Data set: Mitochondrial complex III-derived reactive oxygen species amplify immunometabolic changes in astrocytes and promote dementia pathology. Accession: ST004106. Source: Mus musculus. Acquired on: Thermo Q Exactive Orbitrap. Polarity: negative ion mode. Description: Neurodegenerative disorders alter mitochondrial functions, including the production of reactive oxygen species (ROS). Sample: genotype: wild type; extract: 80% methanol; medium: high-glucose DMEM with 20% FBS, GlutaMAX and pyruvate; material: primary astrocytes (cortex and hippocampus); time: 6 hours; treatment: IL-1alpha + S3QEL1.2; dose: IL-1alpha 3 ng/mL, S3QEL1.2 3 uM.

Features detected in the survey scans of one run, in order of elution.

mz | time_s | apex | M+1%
188.093 | 590 | 5.6e4 | -
239.140 | 590 | 5.4e4 | -
101.021 | 590 | 5.3e4 | -
156.998 | 590 | 5.2e4 | -
142.014 | 590 | 5.1e4 | -
157.062 | 590 | 3.0e4 | -
114.030 | 590 | 2.9e4 | -
302.101 | 591 | 4.1e5 | 7
145.062 | 591 | 1.4e5 | -
168.043 | 591 | 7.2e4 | -
79.031 | 591 | 7.2e4 | -
325.070 | 591 | 6.1e4 | -
171.006 | 592 | 3.6e5 | -
137.986 | 592 | 3.4e5 | -
574.222 | 592 | 2.3e5 | -
328.116 | 592 | 1.9e5 | -
901.370 | 592 | 1.4e5 | -
754.285 | 592 | 1.2e5 | -
417.188 | 592 | 1.2e5 | -
341.120 | 592 | 1.0e5 | -
171.041 | 592 | 8.7e4 | -
369.151 | 592 | 7.6e4 | -
127.004 | 592 | 7.0e4 | -
693.260 | 592 | 6.4e4 | -
376.137 | 592 | 5.9e4 | -
271.070 | 592 | 5.8e4 | -
312.094 | 592 | 4.9e4 | -
247.093 | 592 | 3.0e4 | -
161.056 | 594 | 3.3e5 | -
141.980 | 594 | 1.9e5 | -
120.012 | 594 | 1.9e5 | -
239.115 | 594 | 1.6e5 | -
319.091 | 594 | 1.5e5 | -
126.031 | 594 | 1.3e5 | -
221.025 | 594 | 1.3e5 | -
387.154 | 594 | 1.1e5 | -
497.183 | 594 | 1.1e5 | -
119.030 | 594 | 9.5e4 | -
726.269 | 594 | 9.2e4 | -
197.022 | 594 | 8.8e4 | -
283.102 | 594 | 8.6e4 | -
103.029 | 594 | 6.5e4 | -
551.171 | 594 | 5.8e4 | -
179.048 | 595 | 3.8e5 | -
162.041 | 595 | 1.7e5 | -
824.330 | 595 | 1.4e5 | -
407.167 | 595 | 1.2e5 | -
437.162 | 595 | 1.1e5 | -
151.051 | 595 | 6.5e4 | -
75.009 | 596 | 4.4e5 | -
228.064 | 596 | 2.1e5 | -
346.126 | 596 | 1.6e5 | -
267.072 | 596 | 1.5e5 | -
200.067 | 596 | 7.8e4 | -
156.001 | 596 | 6.6e4 | -
248.071 | 596 | 5.3e4 | -
171.077 | 596 | 3.1e4 | -
644.268 | 597 | 2.4e5 | 29
290.088 | 597 | 1.3e5 | -
122.072 | 597 | 9.7e4 | -
342.119 | 597 | 9.4e4 | -
775.336 | 597 | 9.4e4 | -
112.052 | 597 | 6.8e4 | -
166.062 | 597 | 6.3e4 | -
143.028 | 597 | 5.6e4 | -
283.113 | 598 | 3.9e5 | -
135.024 | 598 | 2.4e5 | -
469.168 | 598 | 2.2e5 | -
89.027 | 598 | 1.5e5 | -
342.140 | 598 | 9.6e4 | -
540.216 | 598 | 9.1e4 | -
211.083 | 599 | 3.9e5 | 9
127.051 | 599 | 2.1e5 | -
118.045 | 599 | 2.1e5 | -
345.143 | 599 | 1.3e5 | -
503.142 | 599 | 9.6e4 | -
283.068 | 599 | 9.2e4 | -
176.056 | 599 | 7.7e4 | -
115.076 | 599 | 6.9e4 | -
179.066 | 601 | 3.1e5 | -
135.034 | 601 | 2.6e5 | -
330.140 | 601 | 1.5e5 | -
457.156 | 601 | 1.4e5 | -
207.051 | 601 | 1.2e5 | -
399.131 | 601 | 1.1e5 | -
215.115 | 601 | 8.0e4 | -
259.004 | 601 | 7.9e4 | -
167.035 | 601 | 3.3e4 | -
307.114 | 602 | 4.3e5 | -
154.053 | 602 | 3.7e5 | -
271.102 | 602 | 3.7e5 | -
247.059 | 602 | 1.5e5 | -
182.063 | 602 | 8.9e4 | -
298.248 | 602 | 6.9e4 | -
259.091 | 603 | 4.4e5 | -
250.021 | 603 | 1.8e5 | -
201.057 | 603 | 1.5e5 | -
124.004 | 603 | 1.3e5 | -
366.151 | 603 | 1.3e5 | -
89.021 | 603 | 1.2e5 | -
493.168 | 603 | 1.2e5 | -
138.031 | 603 | 9.5e4 | -
118.023 | 603 | 3.3e4 | -
179.064 | 604 | 3.7e5 | -
635.253 | 604 | 1.9e5 | -
305.103 | 604 | 1.8e5 | -
237.124 | 604 | 1.7e5 | -
202.083 | 604 | 1.3e5 | -
110.072 | 604 | 4.9e4 | -
161.052 | 604 | 3.9e4 | -
135.025 | 605 | 3.2e5 | -
189.077 | 605 | 1.4e5 | -
412.168 | 605 | 5.5e4 | -
171.139 | 605 | 4.8e4 | -
178.072 | 605 | 4.1e4 | -
170.043 | 606 | 3.4e5 | -
99.009 | 606 | 3.2e5 | -
107.035 | 606 | 1.8e5 | -
74.530 | 606 | 1.6e5 | -
519.191 | 606 | 1.4e5 | -
216.027 | 606 | 1.3e5 | -
237.062 | 606 | 5.7e4 | -
377.105 | 606 | 5.1e4 | -
490.977 | 606 | 4.9e4 | -
414.128 | 606 | 4.7e4 | -
135.045 | 608 | 3.8e5 | -
73.029 | 608 | 3.6e5 | -
555.203 | 608 | 3.0e5 | -
252.039 | 608 | 2.1e5 | -
365.051 | 608 | 1.4e5 | -
81.034 | 608 | 1.3e5 | -
112.040 | 608 | 1.3e5 | -
476.128 | 608 | 1.1e5 | -
779.291 | 608 | 9.4e4 | -
255.072 | 608 | 5.1e4 | -
466.167 | 609 | 3.7e5 | -
136.051 | 609 | 2.5e5 | -
274.021 | 609 | 2.4e5 | -
154.112 | 609 | 2.0e5 | -
319.099 | 609 | 1.9e5 | -
260.062 | 609 | 1.9e5 | -
118.084 | 609 | 1.8e5 | -
72.993 | 609 | 1.4e5 | -
498.109 | 609 | 1.3e5 | -
430.156 | 609 | 1.2e5 | -
258.982 | 609 | 1.2e5 | -
413.116 | 609 | 1.2e5 | -
311.098 | 609 | 1.2e5 | -
118.061 | 609 | 8.0e4 | -
486.163 | 609 | 6.4e4 | -
295.090 | 609 | 3.4e4 | -
152.996 | 610 | 3.9e5 | -
225.061 | 610 | 3.8e5 | -
300.039 | 610 | 3.6e5 | -
83.014 | 610 | 3.4e5 | -
170.997 | 610 | 3.3e5 | -
141.019 | 610 | 2.5e5 | -
176.044 | 610 | 2.5e5 | -
269.088 | 610 | 2.2e5 | -
147.030 | 610 | 2.0e5 | -
276.039 | 610 | 2.0e5 | -
558.214 | 610 | 2.0e5 | -
99.045 | 610 | 1.8e5 | -
163.050 | 610 | 1.4e5 | -
160.061 | 610 | 1.3e5 | -
232.065 | 610 | 1.0e5 | -
401.102 | 610 | 8.8e4 | -
275.065 | 610 | 6.9e4 | -
108.057 | 610 | 6.1e4 | -
124.052 | 610 | 5.1e4 | -
201.038 | 610 | 4.9e4 | -
359.036 | 610 | 4.9e4 | -
219.051 | 610 | 4.8e4 | -
188.093 | 610 | 4.8e4 | -
333.059 | 610 | 4.6e4 | -
95.976 | 611 | 4.1e5 | -
138.020 | 611 | 2.9e5 | -
321.080 | 611 | 2.0e5 | -
241.081 | 611 | 1.8e5 | -
187.109 | 611 | 1.8e5 | -
282.057 | 611 | 1.6e5 | -
118.086 | 611 | 1.4e5 | -
258.047 | 611 | 1.2e5 | -
230.052 | 611 | 1.2e5 | -
318.068 | 611 | 1.2e5 | -
153.017 | 611 | 1.1e5 | -
355.111 | 611 | 1.1e5 | -
154.014 | 611 | 1.0e5 | -
179.120 | 611 | 1.0e5 | -
109.011 | 611 | 3.4e4 | -
144.030 | 612 | 4.0e5 | -
123.009 | 612 | 3.8e5 | -
324.093 | 612 | 2.1e5 | -
111.009 | 612 | 1.9e5 | -
223.020 | 612 | 1.9e5 | -
159.030 | 612 | 1.9e5 | -
191.056 | 612 | 1.0e5 | -
126.028 | 612 | 1.0e5 | -
136.040 | 612 | 8.2e4 | -
157.050 | 612 | 7.6e4 | -
342.065 | 612 | 7.2e4 | -
180.066 | 612 | 6.0e4 | -
312.130 | 612 | 4.7e4 | -
164.035 | 612 | 3.8e4 | -
134.047 | 613 | 4.1e5 | -
166.013 | 613 | 3.6e5 | -
374.112 | 613 | 3.0e5 | -
347.084 | 613 | 2.4e5 | -
344.072 | 613 | 2.4e5 | -
97.029 | 613 | 2.1e5 | -
420.118 | 613 | 1.8e5 | -
509.152 | 613 | 1.7e5 | -
205.052 | 613 | 1.7e5 | -
103.004 | 613 | 1.6e5 | -
403.555 | 613 | 1.4e5 | -
321.067 | 613 | 1.1e5 | -
178.992 | 613 | 1.1e5 | -
89.037 | 613 | 1.0e5 | -
367.171 | 613 | 8.7e4 | -
107.017 | 613 | 7.7e4 | -
123.056 | 613 | 7.2e4 | -
147.020 | 613 | 6.4e4 | -
270.003 | 613 | 6.3e4 | -
114.935 | 613 | 6.1e4 | -
371.119 | 613 | 5.9e4 | -
161.056 | 615 | 3.9e5 | -
133.014 | 615 | 3.8e5 | -
227.971 | 615 | 3.0e5 | -
249.052 | 615 | 2.3e5 | -
211.001 | 615 | 1.9e5 | -
298.023 | 615 | 1.9e5 | -
203.056 | 615 | 1.9e5 | -
353.089 | 615 | 1.7e5 | -
167.013 | 615 | 1.4e5 | -
159.066 | 615 | 1.4e5 | -
86.025 | 615 | 1.4e5 | -
139.026 | 615 | 1.2e5 | -
322.090 | 615 | 1.2e5 | -
365.115 | 615 | 9.6e4 | -
95.025 | 615 | 9.1e4 | -
163.025 | 615 | 8.7e4 | -
157.014 | 615 | 7.7e4 | -
503.142 | 615 | 7.5e4 | -
329.109 | 615 | 7.4e4 | -
183.016 | 615 | 6.7e4 | -
132.066 | 615 | 6.6e4 | -
331.176 | 615 | 6.5e4 | -
261.046 | 615 | 6.4e4 | -
151.040 | 615 | 6.4e4 | -
127.040 | 615 | 6.3e4 | -
156.001 | 615 | 6.3e4 | -
278.981 | 616 | 1.9e5 | -
325.125 | 616 | 1.9e5 | -
140.035 | 616 | 1.4e5 | -
555.153 | 616 | 1.3e5 | -
176.009 | 616 | 1.3e5 | -
158.082 | 616 | 7.7e4 | -
136.991 | 616 | 7.3e4 | -
554.157 | 616 | 7.0e4 | -
171.103 | 616 | 6.7e4 | -
202.072 | 616 | 6.2e4 | -
212.021 | 617 | 3.2e5 | -
116.972 | 617 | 2.8e5 | -
139.004 | 617 | 1.9e5 | -
436.110 | 617 | 1.7e5 | 38
140.072 | 617 | 1.3e5 | -
98.966 | 617 | 9.9e4 | -
184.061 | 617 | 9.9e4 | -
156.912 | 617 | 8.0e4 | -
445.082 | 617 | 6.3e4 | -
94.030 | 617 | 6.0e4 | -
168.030 | 617 | 5.5e4 | -
121.031 | 617 | 4.7e4 | -
293.010 | 618 | 3.0e5 | -
304.070 | 618 | 2.5e5 | -
292.072 | 618 | 2.1e5 | -
150.886 | 618 | 1.6e5 | -
152.884 | 618 | 1.6e5 | -
135.895 | 618 | 1.3e5 | -
479.116 | 618 | 1.1e5 | -
239.925 | 618 | 7.5e4 | -
365.135 | 618 | 6.5e4 | -
379.101 | 618 | 6.1e4 | -
182.046 | 618 | 5.4e4 | -
361.007 | 619 | 4.1e5 | -
165.019 | 619 | 3.3e5 | -
190.039 | 619 | 3.2e5 | -
217.015 | 619 | 3.1e5 | -
191.020 | 619 | 3.1e5 | -
416.125 | 619 | 2.9e5 | -
202.997 | 619 | 2.0e5 | -
154.027 | 619 | 1.9e5 | -
295.007 | 619 | 1.7e5 | -
216.947 | 619 | 1.6e5 | -
192.051 | 619 | 1.5e5 | -
108.902 | 619 | 1.4e5 | -
217.114 | 619 | 1.4e5 | -
139.017 | 619 | 3.2e4 | -
201.935 | 621 | 2.7e5 | -
282.033 | 621 | 2.6e5 | -
241.029 | 621 | 2.6e5 | -
203.933 | 621 | 2.1e5 | -
227.103 | 621 | 1.6e5 | -
346.891 | 621 | 1.3e5 | -
190.892 | 621 | 1.0e5 | -
192.889 | 621 | 8.0e4 | -
192.035 | 621 | 7.3e4 | -
330.481 | 622 | 1.5e5 | -
79.957 | 622 | 1.2e5 | -
214.948 | 622 | 1.1e5 | -
178.978 | 622 | 7.1e4 | -
358.979 | 622 | 5.2e4 | -
82.972 | 622 | 4.0e4 | -
329.482 | 623 | 1.8e5 | -
836.007 | 623 | 1.0e5 | -
207.010 | 623 | 9.1e4 | -
498.989 | 623 | 8.0e4 | -
499.655 | 623 | 5.5e4 | -
168.832 | 623 | 5.2e4 | -
408.987 | 623 | 5.1e4 | -
197.940 | 623 | 4.9e4 | -
134.884 | 624 | 3.5e5 | -
144.970 | 624 | 3.2e5 | -
462.988 | 624 | 1.4e5 | -
693.999 | 624 | 1.3e5 | -
409.985 | 624 | 9.2e4 | -
199.970 | 624 | 8.7e4 | -
839.998 | 624 | 7.1e4 | -
382.485 | 624 | 7.1e4 | -
517.988 | 624 | 7.0e4 | -
411.982 | 624 | 6.4e4 | -
197.973 | 625 | 3.9e5 | -
128.010 | 625 | 3.2e5 | -
112.986 | 625 | 3.1e5 | -
125.946 | 625 | 3.0e5 | -
152.937 | 625 | 2.6e5 | -
123.949 | 625 | 2.3e5 | -
301.982 | 625 | 1.8e5 | -
106.923 | 625 | 1.7e5 | -
327.485 | 625 | 1.7e5 | -
248.979 | 625 | 1.7e5 | -
303.979 | 625 | 1.7e5 | -
250.976 | 625 | 1.6e5 | -
108.920 | 625 | 1.5e5 | -
695.997 | 625 | 1.3e5 | -
246.982 | 625 | 1.0e5 | -
250.945 | 625 | 9.5e4 | -
110.917 | 625 | 9.3e4 | -
91.967 | 625 | 9.1e4 | -
219.927 | 625 | 8.1e4 | -
305.976 | 625 | 7.5e4 | -
516.657 | 625 | 5.6e4 | -
838.003 | 626 | 1.7e5 | -
112.015 | 626 | 1.4e5 | -
498.324 | 626 | 1.1e5 | -
127.943 | 626 | 9.3e4 | -
220.938 | 626 | 9.2e4 | -
692.668 | 626 | 9.1e4 | -
154.933 | 628 | 2.0e5 | -
355.984 | 628 | 1.7e5 | -
127.046 | 628 | 1.6e5 | -
543.016 | 628 | 1.3e5 | -
286.070 | 628 | 1.2e5 | -
217.930 | 628 | 1.1e5 | -
413.134 | 629 | 4.1e5 | -
84.045 | 629 | 1.7e5 | -
126.998 | 629 | 5.8e4 | -
98.025 | 630 | 3.5e5 | -
499.051 | 630 | 3.3e5 | -
364.118 | 630 | 3.1e5 | -
97.041 | 630 | 2.5e5 | -
521.032 | 630 | 2.4e5 | -
356.982 | 630 | 2.2e5 | -
293.010 | 630 | 1.8e5 | -
289.116 | 630 | 9.6e4 | -
641.661 | 630 | 4.7e4 | -
124.015 | 631 | 3.1e5 | -
188.104 | 631 | 2.5e5 | -
105.019 | 631 | 2.3e5 | -
128.048 | 631 | 2.2e5 | -
134.865 | 631 | 2.1e5 | -
357.981 | 631 | 1.6e5 | -
182.035 | 631 | 1.2e5 | -
325.125 | 631 | 8.0e4 | -
259.015 | 631 | 6.5e4 | -
217.048 | 632 | 4.4e5 | -
253.942 | 632 | 3.6e5 | -
331.071 | 632 | 3.4e5 | -
382.074 | 632 | 2.5e5 | -
418.000 | 632 | 2.1e5 | -
291.131 | 632 | 2.1e5 | -
286.978 | 632 | 1.9e5 | -
396.005 | 632 | 1.9e5 | -
328.062 | 632 | 1.6e5 | -
141.030 | 632 | 1.2e5 | -
107.025 | 632 | 1.2e5 | -
220.082 | 632 | 5.2e4 | -
99.056 | 632 | 5.0e4 | -
677.664 | 632 | 5.0e4 | -
258.982 | 633 | 4.2e5 | -
